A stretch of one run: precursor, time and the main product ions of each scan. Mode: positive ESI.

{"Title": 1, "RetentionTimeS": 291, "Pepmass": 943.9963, "mz": [943.9829, 555.0522, 237.1492, 545.8089, 151.1113, 864.0660, 592.9155, 873.6617, 446.9051, 821.5117, 813.9954, 657.3799, 270.1463], "intensity": [100, 10, 9, 7, 6, 5, 5, 5, 5, 4, 4, 3, 3]}

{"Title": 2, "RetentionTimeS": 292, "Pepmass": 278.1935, "mz": [166.0884, 178.0805, 257.0858, 97.9560, 84.9610, 261.1468, 234.1354, 222.9715, 233.1406], "intensity": [100, 100, 90, 89, 78, 64, 57, 53, 19]}

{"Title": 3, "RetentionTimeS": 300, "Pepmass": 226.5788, "mz": [184.1113, 212.1106, 113.9645, 225.0617, 131.9726, 184.9361, 182.9398, 215.0793, 129.9725, 184.9945, 169.0860, 209.1999, 191.1708, 214.1094, 139.9864], "intensity": [100, 69, 66, 47, 45, 45, 42, 38, 34, 31, 30, 28, 24, 24, 23]}

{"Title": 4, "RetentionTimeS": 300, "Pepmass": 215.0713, "mz": [212.1070, 184.1058, 196.1105, 215.0690, 209.9982, 113.9641, 149.9355], "intensity": [100, 77, 47, 47, 40, 39, 35]}

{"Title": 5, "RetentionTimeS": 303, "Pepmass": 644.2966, "mz": [268.0961, 314.1383, 489.6804, 342.1175, 490.1820, 336.1192, 269.0998, 333.1130, 316.0830, 315.1377, 298.0758, 490.6805, 334.0953, 280.0632, 328.1015, 286.1082, 305.0803, 388.1058], "intensity": [100, 51, 24, 19, 15, 13, 12, 9, 8, 7, 7, 7, 6, 6, 6, 5, 4, 3]}

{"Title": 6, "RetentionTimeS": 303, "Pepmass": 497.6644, "mz": [268.0908, 370.0686, 337.1333, 269.0882, 212.0933, 336.1181, 372.0739, 340.0959, 434.9769, 183.1174, 435.0747, 386.0684, 215.0572, 206.8215, 320.0361, 369.0768, 371.0811, 460.1838], "intensity": [100, 29, 27, 24, 22, 21, 20, 19, 17, 15, 15, 14, 14, 13, 13, 12, 12, 12]}

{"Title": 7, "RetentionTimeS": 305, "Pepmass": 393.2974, "mz": [393.2973, 327.1553, 336.1179, 149.0278, 294.9366, 250.9704, 331.2361, 387.3115, 354.1638, 257.0974, 297.1178, 377.3356, 343.1619, 337.1003, 391.1425, 350.9821, 308.1968, 291.1254], "intensity": [100, 24, 21, 15, 13, 13, 12, 12, 10, 10, 10, 9, 9, 9, 8, 8, 8, 7]}

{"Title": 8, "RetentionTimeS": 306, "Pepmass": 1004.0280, "mz": [943.9919, 945.0023, 308.7639, 449.0849, 149.0320, 940.0683, 433.3437, 623.3286, 700.0452, 340.9876, 677.9849, 630.0211, 500.9788, 884.8281, 986.8029, 853.9116, 879.0515, 524.7552], "intensity": [100, 27, 20, 16, 13, 12, 12, 10, 10, 9, 9, 9, 8, 8, 7, 7, 6, 5]}

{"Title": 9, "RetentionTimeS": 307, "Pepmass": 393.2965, "mz": [393.2929, 336.1240, 82.0301, 316.9506, 347.0904, 371.2126, 212.0264, 354.0128, 370.2312, 371.1893, 333.2022], "intensity": [100, 18, 15, 13, 9, 9, 8, 8, 8, 7, 7]}

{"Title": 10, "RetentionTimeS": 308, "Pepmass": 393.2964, "mz": [393.2958, 370.1953, 281.1735, 336.1191, 263.0471, 327.1765, 193.9206, 312.1954, 277.1028, 149.0226, 327.1611, 315.1904, 391.2492, 376.2489, 368.1677], "intensity": [100, 18, 15, 15, 14, 11, 11, 11, 10, 9, 9, 8, 8, 7, 7]}

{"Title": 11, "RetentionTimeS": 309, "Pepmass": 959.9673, "mz": [959.9741, 957.9805, 427.9892, 583.0234, 713.9492, 444.0858, 506.1765, 484.9138, 678.0031, 680.8339, 303.0455, 738.8391, 877.3044, 826.9819, 779.0104, 677.9383, 926.4453, 420.9171], "intensity": [100, 31, 16, 15, 13, 13, 12, 11, 10, 10, 10, 9, 9, 8, 7, 6, 5, 5]}

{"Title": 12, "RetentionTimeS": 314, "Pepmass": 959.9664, "mz": [959.9672, 957.9745, 762.7623, 312.9085, 317.2019, 864.9933, 692.9674, 713.9523, 958.0393, 668.3528, 581.9272, 683.2692, 789.9769, 379.2620, 301.0000, 210.9787, 958.1013], "intensity": [100, 37, 26, 25, 24, 23, 20, 18, 15, 15, 14, 13, 13, 11, 8, 6, 5]}

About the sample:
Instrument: maXis
Preparation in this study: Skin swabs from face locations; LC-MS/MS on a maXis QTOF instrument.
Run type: pooled QC
Project: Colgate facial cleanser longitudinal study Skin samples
